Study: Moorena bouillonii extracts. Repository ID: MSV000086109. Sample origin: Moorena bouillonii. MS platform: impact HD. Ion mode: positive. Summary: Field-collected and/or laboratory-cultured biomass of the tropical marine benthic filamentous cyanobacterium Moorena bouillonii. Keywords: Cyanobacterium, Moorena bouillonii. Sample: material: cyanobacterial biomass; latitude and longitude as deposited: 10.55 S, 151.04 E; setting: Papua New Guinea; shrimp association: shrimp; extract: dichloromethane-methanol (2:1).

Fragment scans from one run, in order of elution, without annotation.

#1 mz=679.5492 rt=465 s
679.551 100
677.529 8
677.610 5
593.275 4
676.538 3
424.300 2
676.612 1
549.279 1
594.315 1
283.247 1

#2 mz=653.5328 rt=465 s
653.533 100
651.540 8
587.463 4
650.532 3
353.258 2
588.475 2
372.353 2
399.302 2
650.425 2
397.282 1

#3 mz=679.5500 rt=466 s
679.550 100
677.524 6
677.611 3
593.275 3
403.240 2
676.512 2
613.480 1
424.298 1
594.315 1
614.494 1

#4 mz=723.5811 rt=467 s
723.580 100
721.631 5
721.546 5
104.033 5
105.041 4
685.443 3
600.528 2
720.539 2
686.438 2
720.595 2

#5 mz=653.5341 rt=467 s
653.534 100
651.545 7
650.541 4
587.465 3
397.285 2
116.044 2
374.263 2
614.529 1
651.397 1
597.485 1

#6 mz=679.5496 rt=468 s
679.551 100
677.528 4
677.599 2
593.275 2
424.295 2
676.605 1
676.517 1
613.483 1
636.291 1
549.282 1

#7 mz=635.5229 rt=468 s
635.522 100
633.509 23
632.535 4
352.165 1
225.056 1
479.264 1
255.216 1
633.154 1
632.621 1
633.398 1

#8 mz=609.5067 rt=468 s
609.506 100
607.495 7
355.062 6
284.996 3
606.563 2
606.520 2
399.301 2
239.077 2
249.170 2
335.176 2

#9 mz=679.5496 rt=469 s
679.550 100
677.524 4
677.603 2
593.280 2
613.475 1
594.276 1
676.506 1
424.300 1
676.595 1
614.484 1

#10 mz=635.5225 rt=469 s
635.522 100
633.507 12
632.520 2
225.054 2
357.194 1
255.217 1
352.164 1
376.269 1
227.187 1
380.270 1

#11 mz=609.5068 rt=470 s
609.505 100
355.063 7
607.487 6
239.079 4
299.048 2
221.065 2
356.067 2
335.172 2
606.510 2
284.998 2

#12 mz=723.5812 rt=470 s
723.581 100
685.438 22
105.042 10
721.634 9
600.527 7
721.589 7
686.437 6
721.480 5
104.033 4
641.471 4

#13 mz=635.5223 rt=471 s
635.523 100
633.507 6
632.529 1
632.496 1
352.165 1
380.270 1
357.196 1
225.059 1
239.072 1
282.240 1

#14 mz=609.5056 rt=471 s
609.506 100
607.488 5
355.061 4
239.080 3
299.049 2
356.065 2
606.513 2
335.171 1
606.588 1
407.303 1

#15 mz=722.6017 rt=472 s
685.437 100
722.604 88
686.441 30
105.040 13
607.392 9
551.332 9
495.267 9
600.525 7
719.521 6
664.456 5

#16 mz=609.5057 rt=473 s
609.507 100
607.493 4
355.061 3
239.079 3
399.298 2
167.033 2
284.999 2
606.514 2
299.048 1
281.037 1

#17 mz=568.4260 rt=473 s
565.480 100
566.484 55
444.370 13
119.058 13
175.127 10
145.079 9
177.142 9
157.079 9
147.093 8
159.095 8

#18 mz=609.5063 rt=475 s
609.507 100
607.491 5
353.254 2
606.511 2
407.306 2
355.061 2
606.448 1
606.563 1
607.395 1
197.058 1

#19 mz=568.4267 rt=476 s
565.479 100
566.481 44
444.369 12
119.058 11
145.078 9
169.080 7
171.096 7
121.074 6
107.057 6
183.097 6

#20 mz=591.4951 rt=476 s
591.495 100
589.483 13
588.506 3
319.212 1
210.132 1
589.389 1
588.600 1
589.347 1
315.154 1
101.041 1

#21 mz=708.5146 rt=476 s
551.326 100
495.264 93
607.391 82
663.454 68
608.395 34
496.266 34
664.456 32
705.536 30
552.331 30
706.540 26

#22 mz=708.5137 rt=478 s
551.326 100
607.390 89
495.264 79
663.454 60
608.394 41
552.330 40
705.529 34
664.460 29
496.266 25
706.533 18

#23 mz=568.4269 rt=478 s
565.479 100
566.481 58
119.059 11
444.372 11
145.077 10
121.075 8
157.077 8
133.074 7
159.094 7
445.373 7

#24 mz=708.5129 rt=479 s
551.327 100
607.392 99
495.262 85
663.454 70
552.331 46
608.394 41
496.267 35
664.459 33
439.197 18
705.554 13

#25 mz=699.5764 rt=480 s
699.576 100
697.562 14
441.315 4
696.574 2
365.299 2
311.283 1
337.262 1
442.314 1
422.247 1
696.661 1

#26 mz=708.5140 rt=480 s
495.263 100
551.328 93
607.391 86
663.456 64
608.394 39
552.329 36
496.267 33
664.458 31
439.198 20
440.203 8

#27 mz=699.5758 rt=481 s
699.576 100
697.559 10
441.312 3
337.261 2
311.280 1
365.295 1
696.575 1
442.321 1
696.653 1
639.494 1

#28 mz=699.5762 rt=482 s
699.576 100
697.558 8
337.261 4
365.295 2
441.310 2
696.562 1
311.284 1
442.316 1

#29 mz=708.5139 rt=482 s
551.327 100
495.263 96
607.391 91
663.455 76
608.394 49
664.456 46
552.330 40
496.264 22
439.197 18
609.398 11

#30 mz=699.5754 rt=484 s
699.575 100
697.559 5
365.294 3
337.263 2
311.281 1
696.563 1
441.313 1
696.649 1
312.287 1
395.306 1

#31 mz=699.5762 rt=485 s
699.577 100
697.559 4
365.296 3
337.264 2
441.315 2
311.283 1
696.583 1
696.542 1
366.298 1
696.648 1

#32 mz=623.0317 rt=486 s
623.031 100
540.004 41
477.986 13
558.016 11
621.510 9
455.981 6
475.991 5
541.009 5
415.968 5
393.966 4

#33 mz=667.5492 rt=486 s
667.549 100
665.531 9
665.565 7
664.557 5
283.248 3
311.285 2
440.204 2
496.259 2
552.323 1
622.031 1

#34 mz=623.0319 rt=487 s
623.033 100
540.004 45
477.986 17
558.014 13
475.991 7
455.982 7
621.507 7
393.964 7
541.008 6
415.967 4

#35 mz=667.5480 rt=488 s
667.551 100
665.533 11
665.576 11
664.554 4
311.284 3
664.505 2
411.302 2
408.303 1
283.253 1
665.264 1

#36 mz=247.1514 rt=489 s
124.061 100
148.064 33
165.091 13
125.066 10
107.032 6
189.093 4
83.028 3
149.070 2

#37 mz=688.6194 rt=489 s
688.618 100
685.438 22
686.442 16
685.502 6
600.526 4
686.502 4
407.309 4
685.588 3
686.579 3
618.530 2

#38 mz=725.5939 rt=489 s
725.595 100
722.603 51
723.606 33
685.439 24
686.440 11
105.041 8
600.522 5
589.478 4
104.034 3
687.458 2

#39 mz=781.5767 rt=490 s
511.336 100
512.338 31
513.348 19
781.580 17
275.148 11
514.357 4
779.653 4
276.146 3
615.497 3

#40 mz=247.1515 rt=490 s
124.061 100
148.063 25
107.032 10
149.067 8
125.064 6
165.095 5
83.028 4
189.096 3
206.122 2

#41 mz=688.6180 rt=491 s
688.618 100
685.437 18
686.443 12
685.505 8
618.540 4
685.559 4
169.043 4
600.531 3
686.603 3
686.500 3

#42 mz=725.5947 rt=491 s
725.594 100
722.602 41
723.604 33
685.436 17
105.041 7
686.443 6
589.479 3
104.034 2
687.445 2
663.537 2

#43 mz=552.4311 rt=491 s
550.628 100
205.141 35
472.367 26
157.079 22
185.112 19
121.075 18
177.142 16
161.111 14
119.059 14
209.116 13

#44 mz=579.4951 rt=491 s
579.495 100
577.479 5
576.548 3
577.330 1
151.090 1
577.429 1
577.549 1
355.275 1
576.503 1
250.155 1

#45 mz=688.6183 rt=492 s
688.618 100
685.437 19
686.440 11
600.529 6
685.541 4
685.503 4
169.045 3
686.577 3
618.536 2
602.522 2

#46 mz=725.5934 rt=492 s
725.594 100
722.602 40
723.604 22
685.437 12
686.444 5
105.042 5
600.524 3
589.478 3
601.527 2
104.034 2

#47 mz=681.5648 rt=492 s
681.565 100
679.549 7
593.277 4
615.497 3
678.533 2
678.580 2
594.269 2
495.269 1
284.251 1
311.279 1

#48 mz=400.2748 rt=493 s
400.276 100
362.238 2

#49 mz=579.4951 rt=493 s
579.495 100
577.483 6
576.552 2
577.320 2
576.410 2
123.015 2
353.264 1
576.511 1
577.379 1
577.421 1

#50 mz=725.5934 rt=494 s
725.593 100
722.602 32
723.607 20
685.438 9
105.041 6
104.033 3
686.438 3
602.526 2
600.528 2
589.483 1

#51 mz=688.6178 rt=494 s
688.618 100
685.439 17
686.441 11
685.573 4
600.529 4
618.537 3
686.608 3
406.318 2
686.558 2
601.532 2

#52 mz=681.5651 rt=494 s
681.565 100
679.549 5
615.495 3
593.279 2
359.021 2
635.286 1
678.569 1
616.503 1
678.606 1
355.271 1

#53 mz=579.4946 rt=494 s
579.495 100
577.480 3
576.547 3
355.273 2
577.569 1
295.142 1
576.425 1
179.048 1
577.326 1
267.106 1

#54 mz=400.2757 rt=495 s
400.275 100
399.301 48

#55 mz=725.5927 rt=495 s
725.593 100
722.602 32
723.605 19
685.440 9
105.041 5
686.439 3
104.033 2
600.520 2
723.512 1
602.524 1

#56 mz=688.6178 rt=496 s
688.618 100
685.441 13
686.441 12
600.529 4
685.577 4
406.318 3
618.537 3
168.037 3
169.043 3
686.605 3

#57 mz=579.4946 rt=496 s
579.495 100
577.480 4
576.551 3
577.557 2
577.308 1
577.424 1
237.096 1
355.279 1
151.087 1
535.264 1

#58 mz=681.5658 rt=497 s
681.565 100
615.496 2
679.543 2
359.021 1
593.276 1
429.085 1
225.025 1
678.579 1
616.501 1
239.083 1

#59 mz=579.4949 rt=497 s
579.495 100
577.482 4
577.393 1
355.275 1
576.540 1
356.275 1
576.501 1
181.062 1
151.090 1
311.280 1

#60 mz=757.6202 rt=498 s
757.619 100
755.607 7
589.481 3
485.324 2
754.617 1
533.307 1
755.533 1
590.469 1
755.738 1
755.451 1

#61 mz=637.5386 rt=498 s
637.539 100
635.524 7
225.058 3
363.205 3
635.408 2
634.565 2
634.398 2
352.166 1
635.625 1
283.250 1

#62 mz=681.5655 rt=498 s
681.566 100
359.018 2
679.553 2
679.585 2
593.274 1
355.062 1
429.084 1
678.611 1
615.491 1
239.080 1

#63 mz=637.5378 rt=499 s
637.539 100
635.523 5
363.210 2
634.403 2
225.056 2
634.588 1
635.408 1
479.271 1
352.165 1
210.132 1

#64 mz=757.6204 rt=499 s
757.620 100
755.599 3
337.259 2
395.314 2
590.484 2
365.290 1
475.259 1
589.479 1
755.425 1
754.607 1

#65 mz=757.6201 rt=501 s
757.619 100
755.614 4
755.571 3
337.258 2
365.295 1
691.506 1
754.580 1
366.296 1
561.341 1
423.334 1

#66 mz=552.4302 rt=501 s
550.628 100
205.140 76
459.359 47
472.367 37
145.077 33
157.079 31
171.096 25
336.233 23
159.095 20
119.059 18

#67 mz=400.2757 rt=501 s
400.276 100
90.946 2

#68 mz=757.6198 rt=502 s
757.619 100
755.607 4
754.580 3
365.295 3
688.500 2
475.262 2
689.518 2
337.258 1
754.635 1
503.298 1

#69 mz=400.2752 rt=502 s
400.274 100
362.242 2

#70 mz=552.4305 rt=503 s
550.627 100
205.141 64
472.364 33
119.058 23
459.356 22
121.075 19
336.234 18
133.076 17
147.094 17
105.042 16

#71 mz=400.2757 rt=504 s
400.276 100
206.096 3

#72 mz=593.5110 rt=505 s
593.511 100
591.499 11
590.560 3
210.129 2
123.090 1
503.244 1
135.096 1
179.045 1
123.015 1

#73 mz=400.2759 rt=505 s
400.276 100
179.044 2
398.265 2

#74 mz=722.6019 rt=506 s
722.603 100
685.438 11
105.041 8
600.526 8
283.253 7
104.034 4
719.545 4
719.587 4
720.549 4
686.442 3

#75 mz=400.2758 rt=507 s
400.276 100
90.945 4
398.261 3

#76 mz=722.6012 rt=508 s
722.602 100
105.041 12
685.436 7
719.571 6
600.524 6
104.034 5
283.251 4
719.663 4
720.533 4
601.526 3

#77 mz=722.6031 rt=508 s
722.600 100
685.438 10
104.033 9
600.528 8
105.041 7
719.544 6
720.572 5
283.249 5
602.536 3
485.339 3

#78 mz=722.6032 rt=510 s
722.602 100
105.041 14
600.527 8
685.436 7
719.562 5
104.034 5
720.593 5
720.557 4
601.528 2
686.443 2

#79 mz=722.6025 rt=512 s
722.602 100
105.042 12
685.439 11
600.528 9
719.541 7
104.033 7
720.603 5
720.544 4
601.526 3
602.522 3

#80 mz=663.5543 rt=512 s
663.553 100
661.554 4
660.600 4
603.524 3
661.618 3
495.262 2
271.102 2
380.381 2
660.510 2
592.496 2

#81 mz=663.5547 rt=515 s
663.554 100
661.556 11
660.602 5
660.502 4
297.171 4
191.083 4
551.319 4
123.014 4
661.643 4
661.373 3

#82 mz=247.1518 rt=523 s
124.061 100
148.063 27
107.032 14
165.091 6
189.094 5
125.064 5
83.029 4
203.033 2

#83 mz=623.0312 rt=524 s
623.034 100
540.004 87
477.986 35
558.013 31
455.982 18
619.528 18
475.990 17
393.962 16
620.531 15
541.005 13

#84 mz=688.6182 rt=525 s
688.618 100
685.437 7
600.528 6
617.511 4
686.442 4
618.531 3
169.042 3
330.308 3
686.607 3
225.110 2

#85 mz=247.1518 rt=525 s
124.061 100
165.093 11
148.063 11
107.030 5
189.093 5
83.031 4

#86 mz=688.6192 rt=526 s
688.618 100
685.439 6
686.440 5
600.531 4
618.536 3
617.512 3
406.316 3
330.308 2
686.616 2
225.111 2

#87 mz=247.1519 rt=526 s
124.061 100
148.064 25
107.033 14
165.093 11
125.064 8
149.066 5
83.029 4

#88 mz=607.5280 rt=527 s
607.527 100
605.511 13
604.573 11
605.581 6
351.255 3
605.373 3
293.123 2
123.017 2
235.112 1
353.259 1

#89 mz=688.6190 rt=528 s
688.618 100
685.437 7
686.438 4
618.528 4
617.511 4
600.527 3
225.113 3
330.307 3
168.035 3
619.534 2

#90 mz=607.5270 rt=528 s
607.526 100
605.514 11
604.578 8
605.574 4
355.271 2
605.392 2
605.446 1
605.275 1
604.499 1
605.321 1

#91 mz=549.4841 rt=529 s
549.484 100
123.092 13
205.141 11
458.359 10
283.195 8
157.076 7
217.140 7
109.071 7
459.353 7
105.044 7

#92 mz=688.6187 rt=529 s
688.617 100
685.438 6
686.443 5
600.525 4
617.508 4
330.304 4
618.534 3
169.046 3
601.532 2
686.595 2

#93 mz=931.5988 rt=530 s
565.279 100
931.602 75
566.285 59
653.295 52
654.296 26
567.292 16
607.248 16
593.272 15
591.260 12
844.597 11

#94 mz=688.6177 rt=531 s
688.618 100
685.435 7
686.445 4
618.535 4
617.511 4
169.043 3
600.529 3
330.305 3
168.034 2
685.582 2

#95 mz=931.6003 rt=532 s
565.280 100
931.599 74
653.300 58
566.288 47
654.299 27
885.557 21
607.259 15
886.547 14
593.275 14
635.294 13

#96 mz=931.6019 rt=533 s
931.599 100
565.279 71
653.299 69
566.287 47
654.303 25
885.560 22
607.255 19
886.561 18
593.275 16
591.259 14

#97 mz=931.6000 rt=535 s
931.601 100
565.280 73
653.298 55
566.287 40
654.300 27
593.274 25
607.257 18
885.552 15
886.560 14
606.249 11

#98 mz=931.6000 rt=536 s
653.297 100
931.602 98
565.280 95
566.285 54
885.556 45
593.276 36
654.303 34
607.258 26
886.559 20
594.278 19

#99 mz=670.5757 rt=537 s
670.576 100
374.259 35
375.265 10
668.571 7
283.250 7
667.572 6
667.650 4
311.285 4
391.238 4
668.623 4

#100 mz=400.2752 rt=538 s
400.275 100
364.316 4
158.941 3
311.171 2
